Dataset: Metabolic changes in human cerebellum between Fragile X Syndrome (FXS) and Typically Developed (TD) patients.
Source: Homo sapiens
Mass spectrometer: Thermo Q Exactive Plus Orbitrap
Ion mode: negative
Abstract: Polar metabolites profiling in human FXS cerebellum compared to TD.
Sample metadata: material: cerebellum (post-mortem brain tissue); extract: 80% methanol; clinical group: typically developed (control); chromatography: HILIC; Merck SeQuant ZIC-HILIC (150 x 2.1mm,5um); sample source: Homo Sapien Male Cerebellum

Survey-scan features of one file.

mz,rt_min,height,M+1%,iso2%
131.035,0.06,1.9e5,-,-
225.089,0.06,6.0e4,-,-
120.995,0.09,2.8e4,-,-
131.035,0.19,1.9e5,-,-
225.089,0.19,4.5e4,-,-
242.105,0.19,3.2e4,-,-
230.105,0.19,3.1e4,-,-
251.105,0.19,2.8e4,-,-
121.028,0.21,1.8e5,-,-
183.067,0.21,2.6e4,-,-
82.028,0.26,2.4e5,-,-
92.024,0.26,2.1e5,-,-
134.035,0.26,2.0e5,-,-
82.040,0.26,1.9e5,-,-
163.062,0.26,1.6e5,-,-
86.023,0.26,1.5e5,-,-
138.066,0.26,1.3e5,-,-
121.051,0.26,1.3e5,-,-
111.055,0.26,1.2e5,-,-
125.035,0.26,1.1e5,-,-
122.035,0.26,1.1e5,-,-
108.019,0.26,8.1e4,-,-
134.071,0.26,7.5e4,-,-
189.077,0.26,7.2e4,-,-
100.039,0.26,5.9e4,-,-
111.019,0.26,5.8e4,-,-
108.056,0.26,5.5e4,-,-
184.062,0.26,4.7e4,-,-
115.050,0.26,4.0e4,-,-
138.030,0.26,3.5e4,-,-
121.028,0.28,1.7e5,9,-
110.975,0.41,2.8e4,-,-
91.029,0.43,2.2e5,-,-
82.028,0.43,1.8e5,-,-
148.051,0.43,1.6e5,-,-
92.024,0.43,1.6e5,-,-
136.051,0.43,1.4e5,-,-
150.066,0.43,1.3e5,-,-
131.035,0.43,1.3e5,-,-
122.035,0.43,1.2e5,-,-
186.078,0.43,1.2e5,-,-
99.019,0.43,1.1e5,-,-
114.018,0.43,1.0e5,-,-
121.051,0.43,1.0e5,-,-
111.055,0.43,9.7e4,-,-
138.066,0.43,9.4e4,-,-
108.019,0.43,7.1e4,-,-
175.062,0.43,7.1e4,-,-
162.066,0.43,6.9e4,-,-
137.035,0.43,6.7e4,-,-
111.019,0.43,6.4e4,-,-
198.078,0.43,5.9e4,-,-
149.046,0.43,5.6e4,-,-
134.071,0.43,4.5e4,-,-
160.051,0.43,4.3e4,-,-
100.039,0.43,4.2e4,-,-
108.056,0.43,4.0e4,-,-
184.062,0.43,3.9e4,-,-
119.024,0.43,3.8e4,-,-
164.046,0.43,3.7e4,-,-
161.045,0.43,3.6e4,-,-
161.082,0.43,3.5e4,-,-
213.089,0.43,3.4e4,-,-
150.030,0.43,3.2e4,-,-
225.089,0.43,3.1e4,-,-
151.050,0.43,3.0e4,-,-
127.050,0.43,2.8e4,-,-
193.072,0.43,2.8e4,-,-
207.139,0.48,2.6e4,-,-
131.035,0.50,1.2e5,-,-
110.035,0.50,8.4e4,-,-
97.039,0.50,5.4e4,-,-
146.035,0.50,4.1e4,-,-
165.077,0.50,3.6e4,-,-
121.028,0.53,1.8e5,-,-
84.008,0.53,1.7e5,-,-
75.007,0.53,1.7e5,-,-
200.173,0.53,2.9e4,-,-
228.089,0.53,2.8e4,-,-
171.067,0.60,2.2e5,-,-
130.040,0.60,2.0e5,-,-
120.056,0.60,1.9e5,-,-
157.051,0.60,1.8e5,-,-
131.035,0.60,1.7e5,-,-
134.035,0.60,1.7e5,-,-
105.045,0.60,1.5e5,-,-
118.040,0.60,1.5e5,-,-
163.062,0.60,1.4e5,-,-
162.066,0.60,1.3e5,-,-
133.051,0.60,1.3e5,-,-
189.077,0.60,1.1e5,-,-
147.067,0.60,9.9e4,-,-
107.024,0.60,9.4e4,-,-
177.077,0.60,8.9e4,-,-
146.071,0.60,8.1e4,-,-
110.035,0.60,5.8e4,-,-
225.089,0.60,5.3e4,-,-
228.089,0.60,5.3e4,-,-
200.094,0.60,5.1e4,-,-
214.073,0.60,4.9e4,-,-
201.077,0.60,4.4e4,-,-
135.055,0.60,4.3e4,-,-
183.067,0.60,4.3e4,-,-
166.061,0.60,4.1e4,-,-
151.050,0.60,4.1e4,-,-
191.093,0.60,3.7e4,-,-
237.090,0.60,3.7e4,-,-
239.105,0.60,3.1e4,-,-
255.101,0.60,3.1e4,-,-
230.105,0.60,2.8e4,-,-
226.109,0.60,2.8e4,-,-
124.050,0.63,8.9e4,-,-
82.028,0.65,1.4e5,-,-
125.035,0.65,6.3e4,-,-
111.055,0.65,4.8e4,-,-
150.066,0.67,1.0e5,-,-
131.035,0.67,5.4e4,-,-
133.991,0.70,2.1e5,-,-
139.006,0.75,2.7e4,-,-
84.008,0.77,2.0e5,-,-
121.028,0.80,2.0e5,-,-
91.021,0.82,1.9e5,-,-
91.029,0.84,1.9e5,-,-
120.056,0.84,1.5e5,-,-
148.051,0.84,1.5e5,-,-
171.067,0.84,1.4e5,-,-
134.035,0.84,1.4e5,-,-
150.066,0.84,1.3e5,-,-
157.051,0.84,1.3e5,-,-
136.051,0.84,1.3e5,-,-
92.024,0.84,1.3e5,-,-
130.040,0.84,1.2e5,-,-
163.062,0.84,1.2e5,-,-
159.067,0.84,1.1e5,-,-
124.050,0.84,1.1e5,-,-
186.078,0.84,9.7e4,-,-
105.045,0.84,9.6e4,-,-
121.051,0.84,9.4e4,-,-
198.078,0.84,8.9e4,-,-
147.067,0.84,8.8e4,-,-
99.019,0.84,8.8e4,-,-
118.040,0.84,8.4e4,-,-
189.077,0.84,8.2e4,-,-
175.062,0.84,8.2e4,-,-
162.066,0.84,7.8e4,-,-
177.077,0.84,6.8e4,-,-
95.024,0.84,6.8e4,-,-
111.055,0.84,6.5e4,-,-
146.071,0.84,5.5e4,-,-
125.035,0.84,5.5e4,-,-
144.056,0.84,5.4e4,-,-
149.046,0.84,5.2e4,-,-
187.062,0.84,5.1e4,-,-
165.077,0.84,4.8e4,-,-
161.045,0.84,4.7e4,-,-
173.046,0.84,4.7e4,-,-
225.089,0.84,4.2e4,-,-
116.024,0.84,4.0e4,-,-
150.030,0.84,3.5e4,-,-
166.061,0.84,3.0e4,-,-
96.055,0.84,2.9e4,-,-
82.029,0.87,1.3e5,-,-
122.035,0.87,1.1e5,-,-
131.035,0.87,1.1e5,-,-
138.066,0.87,8.2e4,-,-
110.035,0.87,7.5e4,-,-
97.039,0.87,5.6e4,-,-
134.071,0.87,5.5e4,-,-
93.008,0.87,4.5e4,-,-
100.039,0.87,3.7e4,-,-
113.034,0.87,2.9e4,-,-
72.008,0.87,2.9e4,-,-
84.008,0.92,1.8e5,-,-
204.913,0.92,3.3e4,-,-
133.991,0.94,2.0e5,-,-
150.066,0.94,4.9e4,-,-
84.008,1.04,1.8e5,-,-
169.086,1.06,2.6e4,-,-
146.024,1.09,2.2e5,-,-
109.039,1.11,2.5e5,-,-
110.035,1.11,3.5e4,-,-
161.893,1.11,3.3e4,-,-
152.046,1.11,2.7e4,-,-
134.035,1.14,8.6e4,-,-
186.078,1.14,6.8e4,-,-
133.051,1.14,4.9e4,-,-
198.078,1.14,3.7e4,-,-
134.071,1.14,2.8e4,-,-
108.019,1.14,2.8e4,-,-
149.046,1.14,2.7e4,-,-
184.062,1.14,2.6e4,-,-
91.021,1.16,2.1e5,-,-
84.008,1.16,2.0e5,-,-
134.035,1.24,1.9e5,-,-
92.024,1.24,1.9e5,-,-
120.056,1.24,1.8e5,-,-
163.062,1.24,1.7e5,-,-
136.051,1.24,1.7e5,-,-
124.050,1.24,1.5e5,-,-
111.055,1.24,1.2e5,-,-
